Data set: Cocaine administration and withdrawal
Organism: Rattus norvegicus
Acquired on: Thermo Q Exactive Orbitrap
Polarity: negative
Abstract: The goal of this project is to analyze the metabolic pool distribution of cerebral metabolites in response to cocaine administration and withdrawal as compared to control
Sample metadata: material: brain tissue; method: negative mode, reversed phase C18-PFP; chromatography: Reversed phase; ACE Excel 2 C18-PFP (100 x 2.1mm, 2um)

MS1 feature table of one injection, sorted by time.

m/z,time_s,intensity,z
619.3,320,2.4e7,1
506.0,320,6.3e6,-
298.9,320,2.2e6,1
684.4,320,3.3e5,-
433.5,320,1.4e5,-
337.2,320,1.3e5,-
517.4,320,7.8e4,-
945.0,320,6.5e4,-
494.2,320,1.3e6,-
520.2,320,1.1e6,-
298.3,320,2.0e5,-
271.4,320,8.0e4,-
573.4,320,6.4e4,-
495.0,321,4.4e6,-
556.6,321,2.0e6,-
612.4,321,3.9e5,-
287.0,321,1.2e5,-
241.2,321,1.6e7,1
315.3,321,3.5e5,-
544.5,321,3.1e5,-
327.2,321,1.6e7,1
654.7,321,2.3e6,-
521.0,321,2.1e6,-
533.0,321,1.8e6,1
580.5,321,4.1e5,-
544.8,321,3.6e5,-
348.7,321,2.3e5,-
656.9,321,1.9e5,-
630.8,322,3.9e6,1
481.3,322,5.6e5,-
645.4,322,1.4e5,-
279.3,322,9.7e7,1
303.3,322,8.5e7,1
558.8,322,2.2e7,1
582.8,322,1.8e7,1
606.8,322,1.8e7,1
558.1,322,6.2e6,-
605.7,322,2.1e6,-
339.3,322,1.8e6,1
581.9,322,1.6e6,-
581.2,322,1.1e6,-
662.4,322,5.2e5,1
586.3,322,2.5e5,-
297.3,322,2.1e5,-
453.5,322,8.5e4,-
621.4,323,1.8e6,1
638.4,323,1.2e6,1
324.9,323,1.1e6,-
634.9,323,5.5e5,1
291.3,323,5.4e5,1
533.6,323,2.0e5,-
649.1,323,6.6e4,-
624.8,323,5.6e4,-
547.0,323,3.2e6,1
658.3,323,3.0e6,-
632.8,323,1.9e6,-
571.4,323,1.2e6,-
546.1,323,5.2e5,-
570.6,323,4.6e5,-
496.3,323,2.8e5,-
518.4,323,8.6e4,-
329.3,323,7.3e7,1
267.3,323,1.5e7,1
658.8,323,9.7e6,-
608.9,323,7.2e6,1
483.3,323,1.8e6,1
661.0,323,1.4e6,-
374.9,323,5.5e5,-
478.4,323,2.5e5,-
682.5,323,2.3e5,-
313.0,323,1.9e5,-
874.3,323,1.4e5,-
674.8,323,1.2e5,-
535.0,324,1.6e6,-
584.6,324,1.6e6,1
381.4,324,8.9e4,-
522.3,325,9.5e6,1
635.9,325,2.4e5,-
388.4,325,8.8e4,-
597.3,325,1.5e7,1
301.0,325,1.8e6,1
544.3,325,3.1e5,-
288.1,325,2.0e5,-
367.8,325,1.8e5,-
417.3,325,9.2e4,-
255.3,325,1.2e8,1
510.9,325,6.5e7,1
305.3,325,3.4e7,1
560.8,325,1.1e7,-
610.9,325,4.6e6,-
559.9,325,3.7e6,-
435.4,325,4.0e5,1
353.3,325,1.1e5,-
589.4,325,5.7e4,-
293.3,326,1.1e6,-
559.4,326,8.6e5,-
350.9,326,4.3e5,-
636.6,326,3.8e5,-
537.0,326,1.9e7,1
549.0,326,8.5e5,-
